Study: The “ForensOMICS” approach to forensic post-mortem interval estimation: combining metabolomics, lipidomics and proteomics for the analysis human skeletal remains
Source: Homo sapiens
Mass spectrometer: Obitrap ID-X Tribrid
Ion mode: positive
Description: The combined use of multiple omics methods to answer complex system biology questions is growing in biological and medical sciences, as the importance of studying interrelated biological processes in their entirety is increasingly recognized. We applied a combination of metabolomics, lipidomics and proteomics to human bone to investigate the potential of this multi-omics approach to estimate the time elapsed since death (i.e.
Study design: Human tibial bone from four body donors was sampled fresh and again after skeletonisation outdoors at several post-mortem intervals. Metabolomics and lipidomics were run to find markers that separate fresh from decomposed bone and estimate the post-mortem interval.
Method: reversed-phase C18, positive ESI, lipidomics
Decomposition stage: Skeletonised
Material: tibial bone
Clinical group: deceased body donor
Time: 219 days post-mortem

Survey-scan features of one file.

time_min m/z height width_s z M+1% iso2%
13.71 813.574 4.1e6 2 - - -
13.71 688.522 4.0e6 2 1 30 -
13.71 667.982 3.9e6 2 2 57 -
13.71 835.587 3.8e6 2 1 35 -
13.71 790.590 3.6e6 2 - - -
13.71 858.102 3.2e6 2 1 13 -
13.71 496.423 3.0e6 2 1 24 -
13.71 579.428 3.0e6 5 2 89 -
13.71 540.448 2.9e6 2 1 40 -
13.71 876.802 2.7e6 2 - - -
13.71 535.402 2.6e6 2 2 68 -
13.71 732.549 2.4e6 2 1 50 -
13.71 777.545 2.4e6 2 2 115 -
13.71 584.474 2.4e6 2 - - -
13.71 1124.826 2.4e6 2 1 55 -
13.71 992.746 2.2e6 2 1 46 36
13.71 1168.851 2.2e6 2 1 71 -
13.71 902.817 2.1e6 2 - - -
13.71 948.721 2.1e6 2 1 54 19
13.71 513.420 2.1e6 2 1 26 -
13.71 628.501 2.1e6 2 - - -
13.71 799.559 2.1e6 2 2 100 -
13.71 1080.799 2.0e6 2 1 57 28
13.71 821.572 2.0e6 2 2 94 -
13.71 860.668 2.0e6 2 - - -
13.71 834.616 2.0e6 2 - - -
13.71 557.916 2.0e6 2 - - -
13.71 513.388 1.9e6 2 2 70 -
13.71 904.694 1.9e6 2 1 46 -
13.71 601.472 1.9e6 2 1 31 -
13.71 563.070 1.9e6 2 3 75 -
13.71 483.377 1.8e6 2 2 40 -
13.71 664.461 1.8e6 2 1 32 -
13.71 578.080 1.7e6 2 3 77 -
13.71 548.395 1.6e6 2 3 64 -
13.71 776.574 1.6e6 2 1 49 -
13.71 607.097 1.6e6 2 1 38 -
13.71 1036.773 1.6e6 2 1 80 36
13.71 452.360 1.6e6 2 - - -
13.71 878.643 1.6e6 2 - - -
13.71 879.613 1.6e6 2 2 123 -
13.71 505.893 1.6e6 2 - - -
13.71 848.771 1.5e6 3 1 41 -
13.71 858.604 1.5e6 2 - - -
13.71 533.719 1.5e6 2 3 62 -
13.71 568.736 1.5e6 2 - - -
13.71 874.786 1.4e6 3 1 51 -
13.71 850.786 1.4e6 2 - - -
13.71 491.375 1.4e6 2 2 84 -
13.71 1008.742 1.3e6 2 1 48 -
13.71 749.040 1.3e6 2 - - -
13.71 744.585 1.3e6 2 - - -
13.71 900.802 1.3e6 2 - - -
13.71 901.806 1.3e6 4 - - -
13.71 964.716 1.3e6 2 1 81 -
13.71 902.128 1.2e6 2 - - -
13.71 1140.819 1.2e6 2 1 47 -
13.71 728.590 1.2e6 2 1 57 -
13.71 553.727 1.2e6 2 3 70 -
13.71 421.354 1.2e6 2 - - -
13.71 772.616 1.2e6 2 1 73 -
13.71 1096.794 1.2e6 2 1 73 -
13.71 583.077 1.2e6 2 - - -
13.71 876.663 1.1e6 2 - - -
13.71 716.554 1.1e6 2 1 67 -
13.71 592.756 1.1e6 2 3 72 -
13.71 1052.768 1.1e6 2 1 79 -
13.71 844.086 1.1e6 2 - - -
13.71 666.468 1.1e6 2 - - -
13.71 760.580 1.1e6 2 - - -
13.80 857.601 1.9e6 13 1 57 -
13.81 667.481 3.9e6 17 - - -
13.81 828.725 1.8e6 4 1 63 21
13.81 932.865 1.4e6 6 1 69 -
13.83 614.486 1.1e7 4 - - -
13.83 658.512 9.1e6 4 1 36 -
13.83 702.538 7.0e6 4 1 39 8
13.83 600.470 6.2e6 4 - - -
13.83 746.565 5.5e6 4 1 31 -
13.83 644.496 5.0e6 4 - - -
13.83 876.803 4.0e6 3 1 64 -
13.83 688.523 4.0e6 4 1 34 10
13.83 790.591 4.0e6 4 1 32 -
13.83 527.437 3.6e6 4 1 17 -
13.83 814.077 3.3e6 4 1 17 -
13.83 1036.774 3.0e6 3 1 59 17
13.83 1124.827 2.9e6 3 1 57 22
13.83 732.549 2.9e6 4 1 31 -
13.83 902.819 2.8e6 4 1 60 -
13.83 1080.801 2.8e6 3 1 67 26
13.83 992.748 2.7e6 3 1 55 19
13.83 948.722 2.7e6 3 1 45 18
13.83 834.617 2.4e6 4 1 32 -
13.83 1168.853 2.4e6 3 1 71 27
13.83 836.090 2.4e6 8 - - -
13.83 904.833 2.3e6 3 1 55 -
13.83 904.695 2.3e6 4 1 59 16
13.83 628.501 2.2e6 4 1 40 -
13.83 860.669 2.2e6 4 1 44 15
13.83 858.103 2.0e6 5 1 19 -
